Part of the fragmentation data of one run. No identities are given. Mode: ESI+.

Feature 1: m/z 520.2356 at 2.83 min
Ion m/z = 512.223, 511.717, 477.242, 476.232, 475.729, 464.722, 463.723, 463.211, 462.731, 438.700, 430.694, 430.180, 422.698, 394.695, 394.191, 393.184, 392.686, 392.176, 391.677, 381.680, 372.672, 360.169, 349.139, 338.157, 310.149, 301.151, 272.134, 136.078
relative abundance = 142, 219, 274, 476, 999, 138, 140, 204, 147, 140, 136, 204, 213, 476, 502, 176, 128, 128, 512, 134, 179, 191, 164, 142, 293, 298, 230, 132

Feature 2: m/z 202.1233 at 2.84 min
Ion m/z = 202.126, 200.115, 172.075, 161.070, 160.080, 159.070, 158.951, 158.051, 148.076, 147.078, 146.059, 141.956, 130.068, 120.049, 117.062, 104.062, 84.964
relative abundance = 504, 36, 75, 36, 112, 999, 42, 42, 34, 39, 50, 52, 125, 66, 50, 47, 45

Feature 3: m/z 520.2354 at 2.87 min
Ion m/z = 517.273, 511.721, 494.904, 476.727, 476.231, 475.729, 466.711, 463.219, 402.171, 397.678, 396.383, 395.194, 394.198, 393.188, 391.680, 372.672, 349.139, 347.175, 345.663, 328.663, 324.138, 310.145, 297.191, 272.133, 260.110, 259.091, 246.136, 166.050
relative abundance = 256, 438, 178, 546, 494, 999, 163, 175, 152, 149, 178, 145, 605, 182, 709, 282, 223, 197, 223, 145, 149, 308, 167, 160, 149, 152, 145, 152

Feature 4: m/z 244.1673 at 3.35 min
Ion m/z = 244.167, 242.156, 212.111, 202.086, 198.092, 186.061, 185.080, 184.072, 182.936, 176.070, 175.065, 173.081, 172.070, 170.965, 168.086, 167.046, 159.072, 130.064, 105.033, 84.953
relative abundance = 999, 109, 67, 54, 74, 79, 62, 79, 91, 62, 59, 69, 79, 67, 49, 49, 232, 79, 59, 72

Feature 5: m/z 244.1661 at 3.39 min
Ion m/z = 244.166, 242.160, 237.042, 219.027, 210.086, 207.049, 200.106, 198.055, 197.070, 191.923, 188.066, 186.061, 185.085, 184.075, 179.065, 174.113, 173.080, 172.079, 162.058, 160.071, 159.069, 158.067, 146.067, 144.048, 130.061
relative abundance = 999, 156, 108, 83, 108, 153, 139, 118, 108, 66, 97, 94, 94, 333, 135, 125, 83, 229, 114, 87, 992, 73, 101, 135, 66

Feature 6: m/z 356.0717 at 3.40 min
Ion m/z = 317.044, 306.906, 299.034, 292.060, 291.059, 274.058, 273.053, 257.270, 255.048, 254.055, 253.048, 244.041, 237.032, 229.150, 225.890, 225.067, 223.939, 223.006, 219.020, 207.056, 181.081, 180.068, 179.061, 170.066, 168.028, 159.026, 128.041, 127.055
relative abundance = 75, 39, 84, 52, 68, 64, 783, 39, 161, 41, 233, 70, 344, 47, 49, 401, 61, 50, 404, 999, 79, 49, 533, 43, 98, 50, 38, 43

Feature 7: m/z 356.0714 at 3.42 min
Ion m/z = 317.048, 300.044, 299.041, 277.041, 274.064, 273.055, 266.953, 263.022, 262.047, 258.919, 256.038, 255.042, 254.053, 253.047, 237.034, 235.005, 225.066, 220.021, 219.023, 208.059, 207.055, 182.083, 181.076, 179.060, 171.057, 170.041, 159.026, 132.009
relative abundance = 101, 84, 44, 47, 130, 999, 41, 51, 51, 66, 43, 422, 63, 422, 273, 47, 501, 85, 248, 177, 869, 76, 115, 830, 41, 40, 43, 74

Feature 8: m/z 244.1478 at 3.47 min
Ion m/z = 242.148, 227.128, 218.122, 216.093, 212.111, 200.955, 200.070, 199.088, 198.088, 188.066, 186.084, 185.086, 184.074, 183.065, 177.069, 175.060, 173.088, 172.077, 168.077, 162.052, 160.073, 159.069, 158.062, 146.059, 145.052, 116.053, 110.076
relative abundance = 296, 81, 96, 88, 307, 134, 154, 88, 227, 131, 246, 108, 304, 81, 138, 123, 158, 730, 81, 446, 246, 999, 238, 92, 104, 165, 115

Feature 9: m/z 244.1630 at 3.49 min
Ion m/z = 242.162, 223.921, 213.934, 212.910, 212.102, 198.087, 190.918, 190.803, 188.044, 185.077, 184.075, 183.078, 182.109, 177.052, 175.067, 173.086, 172.077, 168.085, 167.070, 162.058, 160.070, 159.067, 158.062, 149.811, 146.064, 145.044, 134.947, 114.050
relative abundance = 114, 199, 213, 161, 104, 109, 152, 99, 142, 147, 460, 251, 147, 99, 317, 133, 388, 114, 166, 104, 360, 999, 142, 123, 109, 142, 128, 175

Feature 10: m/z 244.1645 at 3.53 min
Ion m/z = 242.155, 216.093, 212.111, 186.064, 185.083, 184.077, 177.044, 176.074, 173.080, 172.078, 161.081, 160.072, 159.068, 158.050, 156.095, 145.052, 81.966
relative abundance = 999, 177, 171, 85, 317, 719, 171, 140, 298, 786, 122, 128, 999, 219, 152, 116, 116

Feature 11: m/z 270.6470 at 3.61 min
Ion m/z = 268.169, 235.905, 229.179, 228.109, 226.926, 222.845, 211.990, 209.990, 202.104, 200.061, 198.091, 191.967, 185.088, 184.071, 168.076, 159.064, 156.078, 129.053, 70.067
relative abundance = 122, 170, 112, 154, 112, 128, 117, 170, 106, 165, 122, 149, 175, 202, 229, 999, 181, 101, 165

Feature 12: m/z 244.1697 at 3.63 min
Ion m/z = 244.170, 242.158, 227.936, 199.098, 186.096, 185.084, 184.985, 184.075, 183.059, 175.065, 173.081, 172.077, 168.089, 162.050, 160.073, 159.068, 158.059, 156.086, 155.076, 153.019, 152.035, 147.067, 146.059, 143.055, 120.042
relative abundance = 999, 54, 15, 17, 30, 16, 14, 143, 24, 14, 14, 69, 20, 20, 47, 474, 15, 18, 17, 19, 17, 23, 17, 15, 25

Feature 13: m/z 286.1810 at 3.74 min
Ion m/z = 286.183, 284.167, 271.188, 270.186, 268.158, 242.153, 240.143, 239.956, 237.022, 224.895, 200.070, 198.088, 187.097, 186.059, 185.077, 184.077, 176.061, 175.056, 172.084, 168.094, 160.073, 159.066, 155.076, 154.077, 147.070, 146.063, 118.067, 117.071
relative abundance = 349, 70, 83, 999, 59, 78, 126, 67, 62, 64, 83, 115, 67, 56, 83, 500, 75, 72, 83, 67, 83, 295, 78, 59, 102, 62, 56, 59

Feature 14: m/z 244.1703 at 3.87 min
Ion m/z = 244.169, 242.152, 219.092, 218.130, 187.053, 185.082, 185.018, 184.074, 174.081, 173.086, 172.074, 168.085, 166.058, 161.077, 160.071, 159.068, 158.062, 154.077, 146.054, 145.052, 130.064
relative abundance = 999, 128, 10, 11, 11, 45, 11, 136, 12, 63, 193, 11, 11, 11, 51, 324, 28, 14, 12, 14, 16

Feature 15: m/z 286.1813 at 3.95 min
Ion m/z = 286.182, 275.971, 270.188, 269.162, 239.936, 237.111, 209.068, 203.093, 200.058, 199.098, 198.094, 189.084, 188.067, 187.059, 186.058, 184.074, 183.063, 176.068, 175.067, 173.089, 172.072, 170.092, 162.055, 160.079, 159.066, 146.059, 130.069, 104.052
relative abundance = 999, 100, 210, 146, 136, 143, 132, 96, 139, 250, 260, 93, 111, 146, 193, 442, 307, 235, 157, 136, 364, 96, 268, 214, 781, 278, 96, 128

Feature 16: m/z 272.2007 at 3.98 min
Ion m/z = 272.202, 270.187, 248.131, 212.920, 199.094, 198.098, 186.913, 186.089, 185.085, 184.076, 175.064, 173.083, 172.078, 168.080, 160.073, 159.069, 158.067, 116.053
relative abundance = 999, 524, 16, 17, 20, 55, 18, 65, 130, 173, 41, 41, 158, 40, 81, 465, 17, 19

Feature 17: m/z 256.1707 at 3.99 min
Ion m/z = 256.174, 252.955, 222.969, 214.121, 210.102, 200.071, 199.093, 198.090, 188.968, 188.067, 186.084, 185.073, 184.074, 183.066, 176.900, 175.065, 174.058, 173.081, 172.077, 162.051, 159.066, 158.059, 156.078, 147.046, 146.059, 116.053, 94.080
relative abundance = 246, 112, 135, 153, 135, 149, 130, 321, 139, 130, 451, 149, 418, 102, 139, 228, 242, 270, 748, 274, 999, 112, 172, 88, 297, 98, 112

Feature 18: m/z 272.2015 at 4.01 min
Ion m/z = 272.200, 270.185, 249.961, 228.109, 222.930, 221.230, 202.083, 201.108, 200.964, 199.088, 198.097, 186.091, 185.082, 184.077, 183.065, 175.059, 173.082, 172.074, 171.065, 168.084, 168.031, 160.071, 159.069, 145.052, 131.066, 130.068
relative abundance = 999, 453, 21, 14, 15, 18, 21, 14, 14, 23, 24, 56, 220, 287, 18, 20, 68, 197, 14, 44, 15, 59, 338, 31, 15, 19

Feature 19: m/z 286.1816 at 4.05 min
Ion m/z = 286.180, 284.200, 270.181, 269.922, 240.144, 232.967, 220.936, 216.168, 200.075, 198.093, 188.065, 186.091, 185.085, 184.074, 183.064, 181.078, 176.068, 175.063, 174.057, 172.074, 162.055, 160.071, 159.069, 158.059, 156.077, 146.992, 146.057, 130.068
relative abundance = 999, 115, 110, 60, 63, 61, 56, 55, 76, 220, 73, 157, 86, 329, 163, 55, 150, 300, 68, 178, 205, 189, 450, 215, 69, 65, 73, 90

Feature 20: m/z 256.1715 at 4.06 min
Ion m/z = 252.950, 239.935, 238.093, 234.945, 228.166, 216.928, 208.911, 200.070, 198.917, 198.089, 197.079, 188.094, 186.064, 185.080, 184.073, 183.065, 175.069, 173.091, 172.078, 170.066, 168.077, 167.111, 167.004, 166.173, 159.068, 158.050, 146.059, 121.063
relative abundance = 171, 199, 116, 365, 106, 171, 111, 157, 134, 153, 106, 157, 421, 171, 421, 111, 305, 120, 652, 106, 143, 125, 143, 125, 999, 148, 116, 153

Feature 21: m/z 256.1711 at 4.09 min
Ion m/z = 256.171, 252.951, 248.934, 234.946, 200.083, 198.095, 186.057, 185.083, 184.073, 177.027, 176.070, 175.059, 173.084, 172.075, 168.082, 167.054, 161.045, 159.067, 158.063, 146.059, 118.066, 102.049
relative abundance = 708, 390, 156, 229, 203, 166, 806, 281, 702, 114, 125, 401, 395, 666, 161, 172, 161, 999, 208, 603, 187, 99

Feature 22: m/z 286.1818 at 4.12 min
Ion m/z = 286.180, 270.190, 269.171, 240.146, 226.123, 212.104, 200.090, 198.092, 189.075, 188.075, 187.090, 186.060, 185.078, 184.076, 183.070, 175.063, 174.057, 172.075, 171.074, 168.077, 162.055, 160.081, 159.068, 158.059, 154.061, 147.058, 146.058, 130.068
relative abundance = 999, 104, 80, 101, 56, 96, 56, 629, 70, 180, 74, 235, 160, 604, 159, 279, 68, 199, 52, 113, 141, 74, 616, 328, 111, 56, 71, 80

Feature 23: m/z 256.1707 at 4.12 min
Ion m/z = 256.170, 252.955, 234.936, 215.091, 212.110, 200.075, 198.089, 188.967, 188.073, 187.053, 186.056, 185.904, 185.082, 184.076, 175.062, 174.054, 173.088, 172.073, 160.071, 159.067, 158.058, 147.077, 146.061
relative abundance = 359, 490, 170, 196, 144, 157, 548, 196, 568, 157, 966, 235, 307, 411, 999, 170, 281, 673, 444, 947, 209, 268, 633

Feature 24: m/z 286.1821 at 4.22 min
Ion m/z = 286.180, 284.200, 270.187, 268.171, 240.140, 212.105, 202.087, 201.079, 200.100, 199.094, 198.090, 196.078, 188.076, 186.078, 185.079, 184.074, 183.069, 176.066, 175.062, 174.058, 173.079, 172.074, 162.057, 160.075, 159.068, 158.061, 156.080, 146.057
relative abundance = 999, 81, 53, 56, 56, 66, 72, 40, 52, 95, 572, 51, 56, 90, 158, 300, 155, 55, 133, 87, 61, 100, 145, 44, 459, 147, 62, 42

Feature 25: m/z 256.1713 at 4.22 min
Ion m/z = 256.167, 248.944, 241.928, 236.933, 235.943, 234.941, 215.933, 214.130, 200.075, 198.091, 197.082, 196.104, 189.072, 188.075, 186.065, 185.084, 184.076, 183.073, 176.067, 175.062, 174.054, 173.084, 172.077, 168.085, 160.073, 159.067, 146.059, 129.052
relative abundance = 561, 61, 82, 54, 70, 77, 64, 73, 82, 73, 73, 61, 73, 148, 129, 354, 999, 59, 64, 397, 77, 213, 497, 182, 73, 797, 54, 91

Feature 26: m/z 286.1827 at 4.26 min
Ion m/z = 286.180, 284.198, 254.154, 240.139, 226.120, 212.109, 202.081, 200.074, 199.096, 198.091, 196.075, 188.070, 186.068, 185.082, 184.075, 183.066, 175.063, 174.056, 172.074, 170.060, 162.053, 160.073, 159.066, 158.060, 156.077, 155.074, 146.061, 130.067
relative abundance = 999, 72, 49, 119, 113, 69, 69, 68, 80, 668, 40, 77, 84, 92, 572, 228, 160, 83, 364, 40, 160, 72, 402, 148, 75, 42, 43, 60

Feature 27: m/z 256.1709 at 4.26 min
Ion m/z = 256.169, 253.997, 252.942, 230.927, 229.042, 202.103, 201.076, 199.078, 198.089, 190.090, 188.071, 186.056, 185.895, 185.082, 184.075, 176.064, 175.064, 174.053, 173.081, 172.074, 159.069, 158.058, 147.068, 146.058, 130.060, 119.044, 105.039, 77.039
relative abundance = 304, 51, 90, 51, 53, 86, 44, 60, 104, 47, 83, 589, 46, 128, 438, 55, 737, 69, 164, 586, 999, 58, 90, 241, 51, 55, 46, 55

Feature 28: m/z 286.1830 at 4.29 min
Ion m/z = 286.182, 284.196, 254.154, 240.136, 226.120, 212.105, 200.098, 199.094, 198.090, 188.070, 186.081, 185.082, 184.076, 183.068, 176.070, 175.061, 174.052, 173.087, 172.077, 171.066, 170.063, 162.055, 160.071, 159.067, 158.060, 156.076, 146.053, 144.043
relative abundance = 999, 145, 44, 123, 76, 83, 73, 79, 566, 161, 149, 83, 494, 220, 38, 153, 69, 42, 313, 48, 42, 109, 60, 604, 222, 64, 41, 35

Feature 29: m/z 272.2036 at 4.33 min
Ion m/z = 272.203, 270.186, 198.092, 186.090, 185.083, 184.076, 175.063, 173.082, 172.077, 168.081, 160.072, 159.069, 158.060
relative abundance = 999, 388, 20, 48, 117, 237, 12, 46, 176, 31, 46, 335, 16

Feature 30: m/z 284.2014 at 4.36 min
Ion m/z = 284.201, 254.148, 250.123, 240.140, 226.120, 212.107, 210.091, 202.085, 200.100, 199.101, 198.093, 188.068, 186.064, 185.081, 184.076, 183.069, 176.075, 175.063, 174.057, 173.078, 172.075, 171.071, 162.055, 160.080, 159.068, 158.058, 145.936, 129.075
relative abundance = 423, 52, 34, 73, 108, 70, 112, 40, 96, 61, 999, 90, 116, 30, 518, 153, 81, 242, 86, 77, 288, 35, 104, 67, 514, 165, 30, 32

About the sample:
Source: Pseudomonas aeruginosa
Instrument: microTOF LC
Study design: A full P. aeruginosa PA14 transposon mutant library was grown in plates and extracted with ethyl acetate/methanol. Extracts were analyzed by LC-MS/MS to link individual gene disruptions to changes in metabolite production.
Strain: PA14
Genotype: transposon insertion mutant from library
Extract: ethyl acetate/methanol
Study: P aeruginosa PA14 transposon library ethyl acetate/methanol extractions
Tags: proteomics
